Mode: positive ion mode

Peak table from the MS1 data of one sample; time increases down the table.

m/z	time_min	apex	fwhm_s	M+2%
466.444	14.92	1.4e1	4	-
643.121	14.92	1.1e1	5	-
505.454	14.92	1.0e1	6	-
100.010	14.93	3.7e1	6	-
449.268	14.93	3.2e1	10	-
182.966	14.93	4.7e1	6	-
506.465	14.93	2.0e1	5	-
634.624	14.93	1.9e1	4	-
138.974	14.93	1.8e1	10	-
715.193	14.93	1.2e1	4	-
511.503	14.93	1.0e1	4	-
676.689	14.93	1.0e1	6	-
188.983	14.93	9.1e0	4	-
485.281	14.94	3.0e1	10	-
101.010	14.94	2.1e1	8	-
450.277	14.94	1.7e1	4	-
563.538	14.94	1.2e1	5	-
178.992	14.94	9.1e0	9	-
622.619	14.95	2.0e1	6	-
582.229	14.95	1.6e1	5	-
619.618	14.95	7.0e0	3	-
241.891	14.96	2.6e1	4	-
158.964	14.96	2.1e1	5	-
304.969	14.96	1.7e1	11	-
492.449	14.96	1.5e1	6	-
115.964	14.97	3.7e1	10	-
109.520	14.97	1.5e1	3	-
574.521	14.97	1.5e1	5	-
790.597	14.97	7.1e0	5	-
140.468	14.97	5.6e0	4	-
687.134	14.98	1.9e1	4	-
609.613	14.98	1.6e1	6	-
676.659	14.98	1.2e1	8	-
504.443	14.98	1.1e1	5	-
456.460	14.98	1.0e1	5	-
566.558	14.98	2.4e1	2	-
576.547	14.98	2.2e1	7	-
183.970	14.98	1.4e1	5	-
617.578	14.98	8.1e0	4	-
302.973	14.99	3.9e1	5	-
543.197	14.99	3.2e1	8	-
542.200	14.99	2.1e1	5	-
632.605	14.99	1.9e1	8	-
686.145	14.99	1.0e1	4	-
313.903	15.00	1.7e1	7	-
522.504	15.01	2.8e1	7	-
634.629	15.01	1.8e1	5	-
537.517	15.01	1.6e1	5	-
224.994	15.01	1.4e1	6	-
466.447	15.01	1.1e1	5	-
467.281	15.02	4.8e1	4	-
314.278	15.02	4.7e1	7	-
496.468	15.02	2.7e1	6	-
302.979	15.03	4.4e1	15	-
101.071	15.03	3.8e1	18	-
223.987	15.03	3.7e1	6	-
536.506	15.03	2.9e1	5	-
606.593	15.03	2.2e1	3	-
610.624	15.03	1.9e1	4	-
568.583	15.03	1.8e1	5	-
928.225	15.03	1.5e1	5	-
284.914	15.04	3.8e1	10	-
508.493	15.04	3.0e1	5	-
588.550	15.04	1.8e1	4	-
618.581	15.04	2.4e1	6	-
662.665	15.04	1.7e1	5	-
137.965	15.04	1.6e1	6	-
552.544	15.05	2.7e1	6	-
574.533	15.05	2.4e1	8	-
562.534	15.05	2.3e1	5	-
520.480	15.05	2.1e1	17	-
563.511	15.05	1.8e1	7	-
649.650	15.05	1.4e1	2	-
646.618	15.05	1.3e1	4	-
142.992	15.06	3.8e1	16	-
604.579	15.06	2.3e1	7	-
457.336	15.06	1.0e1	4	-
506.480	15.07	2.3e1	4	-
520.475	15.07	2.0e1	4	-
621.616	15.07	1.3e1	4	-
124.962	15.07	9.1e0	3	-
481.460	15.07	6.1e0	5	-
548.510	15.08	2.8e1	5	-
512.511	15.08	1.8e1	7	-
470.463	15.08	1.6e1	5	-
518.471	15.08	1.6e1	5	-
582.214	15.08	1.4e1	2	-
686.648	15.08	1.1e1	7	-
570.449	15.08	1.0e1	4	-
510.493	15.09	3.5e1	4	-
606.586	15.09	3.0e1	3	-
632.612	15.09	2.2e1	3	-
567.562	15.09	1.6e1	4	-
617.575	15.09	1.2e1	5	-
163.991	15.09	9.6e0	6	-
113.518	15.09	1.4e1	7	-
623.616	15.09	1.4e1	4	-
674.654	15.09	1.4e1	4	-
687.130	15.09	1.2e1	5	-
101.010	15.10	3.8e1	28	-
138.981	15.10	3.0e1	7	-
282.281	15.10	2.4e1	3	-
158.964	15.10	1.6e1	4	-
579.560	15.10	1.4e1	4	-
178.985	15.10	1.4e1	5	-
223.985	15.11	4.3e1	4	-
592.575	15.11	2.9e1	23	-
117.962	15.11	2.5e1	13	-
636.637	15.11	2.3e1	7	-
594.594	15.11	2.2e1	5	-
485.293	15.11	2.2e1	4	-
182.191	15.11	2.0e1	3	-
302.972	15.11	2.0e1	6	-
504.455	15.11	1.5e1	9	-
542.551	15.11	1.4e1	5	-
245.884	15.12	4.2e1	4	-
146.985	15.12	2.2e1	8	-
201.977	15.12	1.5e1	6	-
547.490	15.12	1.4e1	4	-
575.540	15.12	1.2e1	9	-
639.159	15.12	1.1e1	7	-
126.965	15.12	6.2e0	6	-
524.522	15.13	2.9e1	9	-
156.996	15.13	2.1e1	3	-
109.522	15.13	1.3e1	7	-
670.638	15.13	1.2e1	6	-
295.903	15.13	9.1e0	3	-
550.527	15.14	3.9e1	10	-
540.545	15.14	3.4e1	8	-
244.891	15.14	2.1e1	7	-
288.897	15.14	1.1e1	4	-
284.911	15.15	4.1e1	14	-
113.964	15.15	3.3e1	14	-
508.477	15.15	3.0e1	3	-
494.456	15.15	2.6e1	8	-
580.204	15.15	1.6e1	6	-
593.562	15.15	1.4e1	7	-
538.193	15.15	1.1e1	5	-
614.563	15.15	1.1e1	4	-
183.966	15.15	1.1e1	4	-
136.021	15.15	9.6e0	6	-
399.300	15.15	1.2e1	5	-
688.682	15.16	1.1e1	5	-
564.549	15.17	4.1e1	14	-
580.572	15.17	3.2e1	10	-
560.525	15.17	2.1e1	8	-
102.510	15.17	1.3e1	4	-
102.127	15.17	1.1e1	4	-
172.988	15.17	9.1e0	8	-
165.991	15.18	5.1e1	21	-
114.015	15.18	3.3e1	28	-
562.536	15.18	3.2e1	4	-
494.804	15.18	2.6e1	13	-
156.993	15.18	2.4e1	3	-
510.397	15.18	1.2e1	3	-
178.993	15.18	8.1e0	3	-
534.505	15.19	2.8e1	3	-
313.906	15.19	2.4e1	7	-
568.583	15.19	2.1e1	3	-
537.511	15.19	1.8e1	7	-
466.412	15.19	1.7e1	4	-
182.193	15.19	1.6e1	4	-
101.965	15.19	1.4e1	18	-
546.504	15.20	2.5e1	4	-
496.490	15.20	2.5e1	6	-
241.884	15.20	1.9e1	5	-
555.437	15.20	8.1e0	4	-
619.619	15.20	8.1e0	4	-
245.879	15.20	4.4e1	8	-
620.609	15.20	3.0e1	11	-
548.512	15.20	2.8e1	3	-
645.635	15.20	1.5e1	4	-
110.521	15.20	7.1e0	4	-
453.789	15.21	4.3e1	5	-
524.510	15.21	3.5e1	9	-
338.348	15.21	2.6e1	6	-
111.278	15.21	1.6e1	9	-
690.683	15.21	1.4e1	4	-
927.248	15.21	1.4e1	6	-
125.970	15.21	1.3e1	5	-
574.533	15.22	3.0e1	11	-
520.489	15.22	2.8e1	5	-
256.917	15.22	2.7e1	7	-
113.963	15.22	2.3e1	3	-
113.517	15.22	1.4e1	3	-
662.654	15.23	2.2e1	4	-
526.533	15.23	2.2e1	3	-
313.911	15.23	1.9e1	4	-
715.197	15.23	1.6e1	4	-
584.605	15.23	1.4e1	3	-
608.598	15.24	2.7e1	5	-
140.958	15.24	2.2e1	15	-
676.669	15.24	1.5e1	6	-
101.507	15.25	4.3e1	38	-
482.476	15.25	2.0e1	5	-
579.574	15.25	1.4e1	4	-
185.990	15.25	1.4e1	6	-
521.480	15.25	1.2e1	5	-
131.531	15.25	1.1e1	3	-
495.467	15.25	1.0e1	6	-
